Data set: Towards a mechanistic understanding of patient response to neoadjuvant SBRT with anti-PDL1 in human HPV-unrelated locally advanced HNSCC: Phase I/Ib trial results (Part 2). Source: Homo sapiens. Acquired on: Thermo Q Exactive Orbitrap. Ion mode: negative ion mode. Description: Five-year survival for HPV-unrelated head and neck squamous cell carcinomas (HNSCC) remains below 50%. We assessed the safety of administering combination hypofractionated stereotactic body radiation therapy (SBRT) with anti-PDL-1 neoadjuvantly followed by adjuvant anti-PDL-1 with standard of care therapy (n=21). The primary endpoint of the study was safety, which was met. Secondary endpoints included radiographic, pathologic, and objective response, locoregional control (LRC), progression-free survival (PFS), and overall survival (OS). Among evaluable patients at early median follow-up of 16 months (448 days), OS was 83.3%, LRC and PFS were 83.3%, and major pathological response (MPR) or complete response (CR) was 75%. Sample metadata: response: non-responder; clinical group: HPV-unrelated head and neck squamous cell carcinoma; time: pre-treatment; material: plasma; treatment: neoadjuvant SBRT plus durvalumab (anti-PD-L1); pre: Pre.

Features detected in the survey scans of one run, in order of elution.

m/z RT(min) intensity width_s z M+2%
816.577 3.77 1.6e5 2 1 -
588.330 3.77 1.4e5 2 1 -
351.203 3.77 1.4e5 2 - -
88.003 3.77 1.3e5 3 - -
810.530 3.77 1.2e5 2 1 -
478.294 3.77 1.1e5 2 1 -
389.309 3.77 1.1e5 3 1 -
538.315 3.77 1.0e5 2 1 -
775.952 3.77 9.7e4 2 2 -
818.591 3.77 8.4e4 2 1 -
504.307 3.77 8.1e4 2 - -
775.597 3.77 7.7e4 2 1 -
288.998 3.77 7.2e4 3 - -
476.278 3.77 7.0e4 2 - -
452.278 3.77 6.7e4 2 - -
104.952 3.77 6.4e4 1 - -
646.334 3.77 6.3e4 1 - -
855.658 3.77 6.1e4 3 1 -
218.963 3.77 5.8e4 1 - -
275.054 3.77 5.7e4 2 - -
861.550 3.77 5.4e4 2 - -
500.278 3.77 5.4e4 2 - -
852.575 3.77 5.2e4 3 1 -
509.361 3.77 4.8e4 5 - -
436.283 3.77 4.5e4 1 - -
92.927 3.77 4.5e4 2 - -
773.582 3.77 4.1e4 3 - -
757.915 3.77 4.0e4 2 - -
94.924 3.77 3.9e4 2 - -
130.956 3.77 3.8e4 3 - -
480.310 3.77 3.8e4 2 - -
878.591 3.77 3.4e4 2 - -
102.018 3.77 3.3e4 3 - -
481.246 3.77 3.2e4 2 - -
387.114 3.77 3.0e4 3 - -
290.993 3.77 2.9e4 2 - -
835.534 3.77 2.8e4 2 - -
750.543 3.77 2.8e4 2 - -
843.660 3.77 2.6e4 2 - -
776.546 3.77 2.6e4 1 - -
831.656 3.77 2.6e4 2 - -
880.605 3.77 2.5e4 1 - -
511.359 3.77 2.0e4 2 - -
720.896 3.77 2.0e4 2 - -
245.103 3.77 2.0e4 4 - -
122.974 3.77 1.9e4 1 - -
130.050 3.77 1.7e4 1 - -
737.537 3.77 1.6e4 2 - -
219.087 3.77 1.3e4 2 - -
128.958 3.77 1.9e5 2 - -
208.934 3.77 1.7e5 1 - -
255.233 3.77 1.6e5 10 1 -
154.946 3.77 1.3e5 5 - -
103.039 3.77 1.1e5 26 - -
132.867 3.77 1.0e5 2 - -
159.938 3.77 1.0e5 2 - -
857.674 3.77 7.8e4 2 1 -
142.974 3.77 7.7e4 2 - -
115.002 3.77 7.4e4 2 - -
761.582 3.77 7.0e4 3 1 -
540.331 3.77 7.0e4 4 1 -
341.999 3.77 6.9e4 4 - -
232.924 3.77 6.3e4 1 - -
286.912 3.77 5.9e4 1 - -
826.561 3.77 5.2e4 3 1 -
135.970 3.77 5.2e4 2 - -
844.607 3.77 4.7e4 2 1 -
829.642 3.77 4.2e4 3 - -
215.032 3.77 4.0e4 1 - -
868.607 3.77 3.7e4 2 1 -
803.626 3.77 3.6e4 2 - -
842.592 3.77 3.5e4 2 - -
788.545 3.77 2.9e4 2 - -
778.560 3.77 2.9e4 1 - -
602.347 3.77 2.7e4 1 - -
526.351 3.77 2.5e4 3 - -
215.092 3.77 2.5e4 6 - -
229.108 3.77 2.4e4 6 - -
742.538 3.77 2.1e4 3 - -
808.514 3.77 2.0e4 1 - -
72.992 3.78 1.8e5 3 - -
158.911 3.78 1.5e5 2 - -
210.930 3.78 1.4e5 2 - -
160.910 3.78 1.4e5 2 1 -
174.952 3.78 1.4e5 2 - -
165.018 3.78 1.3e5 2 - -
192.911 3.78 1.1e5 1 - -
100.003 3.78 1.0e5 2 - -
160.934 3.78 9.7e4 1 - -
212.926 3.78 7.1e4 1 - -
142.980 3.78 7.1e4 3 - -
79.029 3.78 6.6e4 14 - -
201.112 3.78 6.6e4 3 - -
188.971 3.78 6.6e4 2 - -
482.254 3.78 6.5e4 2 2 -
234.920 3.78 5.1e4 4 - -
290.776 3.78 4.9e4 2 - -
202.987 3.78 4.6e4 1 - -
215.128 3.78 4.5e4 4 - -
145.922 3.78 4.1e4 3 - -
98.938 3.78 4.1e4 1 - -
73.028 3.78 4.1e4 6 - -
172.993 3.78 3.7e4 1 - -
248.973 3.78 3.7e4 2 - -
113.925 3.78 2.3e4 1 - -
174.886 3.78 2.3e4 2 - -
138.018 3.78 2.2e4 10 - -
183.102 3.78 2.1e4 5 - -
257.139 3.78 1.9e4 2 - -
231.087 3.78 1.8e4 3 - -
227.201 3.78 1.6e4 12 - -
155.001 3.78 1.7e5 8 - -
288.778 3.78 1.6e5 3 - -
241.144 3.78 1.4e5 2 - -
132.899 3.78 1.3e5 1 - -
295.807 3.78 1.2e5 2 - -
243.160 3.78 1.1e5 2 - -
101.932 3.78 1.1e5 2 - -
125.899 3.78 1.1e5 3 - -
253.809 3.78 1.1e5 3 - -
277.874 3.78 9.9e4 1 - -
278.871 3.78 9.9e4 1 - -
171.102 3.78 9.1e4 5 - -
240.160 3.78 8.4e4 2 - -
137.891 3.78 7.9e4 2 - -
144.976 3.78 7.5e4 5 - -
171.946 3.78 7.1e4 1 - -
131.070 3.78 6.3e4 5 - -
229.144 3.78 5.2e4 3 - -
315.181 3.78 5.0e4 1 - -
245.139 3.78 3.3e4 6 - -
221.121 3.78 3.2e4 7 - -
203.092 3.78 3.1e4 8 - -
214.922 3.78 3.0e4 3 - -
316.890 3.78 3.0e4 13 - -
89.940 3.78 2.8e4 3 - -
211.921 3.78 2.6e4 3 - -
221.081 3.78 2.6e4 2 - -
151.039 3.78 2.6e4 6 - -
88.039 3.78 2.4e4 5 - -
227.128 3.78 2.3e4 1 - -
105.018 3.78 2.2e4 10 - -
199.097 3.78 1.9e4 6 - -
87.044 3.78 1.9e4 3 - -
273.135 3.78 1.9e4 4 - -
181.086 3.78 1.8e4 2 - -
301.166 3.78 1.5e4 2 - -
242.176 3.79 1.7e5 3 - -
180.940 3.79 9.0e4 2 - -
290.903 3.79 6.6e4 4 - -
123.968 3.79 5.4e4 2 - -
299.802 3.79 3.6e4 3 - -
185.117 3.79 3.4e4 6 - -
237.915 3.79 3.3e4 4 - -
189.112 3.79 2.6e4 6 - -
131.016 3.79 2.4e4 4 - -
138.969 3.79 1.7e4 2 - -
98.974 3.79 1.7e4 10 - -
301.202 3.79 1.7e4 5 - -
142.978 3.79 1.7e4 13 - -
171.067 3.80 1.3e5 4 - -
161.082 3.80 9.8e4 3 - -
146.071 3.80 9.4e4 5 - -
134.071 3.80 8.9e4 4 - -
148.062 3.80 7.2e4 3 - -
213.089 3.80 6.4e4 3 - -
351.997 3.80 5.6e4 4 - -
198.078 3.80 5.3e4 4 - -
162.077 3.80 5.3e4 3 - -
215.104 3.80 4.1e4 3 - -
124.965 3.80 3.6e4 2 - -
183.067 3.80 3.5e4 6 - -
184.062 3.80 3.5e4 3 - -
259.155 3.80 3.5e4 4 - -
252.100 3.80 3.2e4 4 - -
293.176 3.80 3.1e4 1 - -
273.171 3.80 3.1e4 4 - -
210.078 3.80 2.9e4 3 - -
285.207 3.80 2.9e4 3 - -
269.176 3.80 2.6e4 2 - -
356.993 3.80 2.5e4 3 - -
199.133 3.80 2.5e4 4 - -
240.100 3.80 2.3e4 1 - -
217.108 3.80 2.2e4 6 - -
266.116 3.80 2.1e4 1 - -
164.082 3.80 2.0e4 6 - -
348.997 3.80 1.5e5 6 1 -
283.191 3.80 1.2e5 2 - -
108.055 3.80 9.9e4 4 - -
282.207 3.80 8.6e4 2 - -
346.993 3.80 7.5e4 19 - -
112.936 3.80 7.4e4 5 - -
352.997 3.80 6.9e4 4 - -
172.997 3.80 5.4e4 4 - -
159.102 3.80 5.3e4 5 - -
165.077 3.80 4.5e4 4 - -
526.315 3.80 4.0e4 3 - -
98.954 3.80 4.0e4 4 - -
354.993 3.80 3.8e4 5 - -
237.089 3.80 3.2e4 2 - -
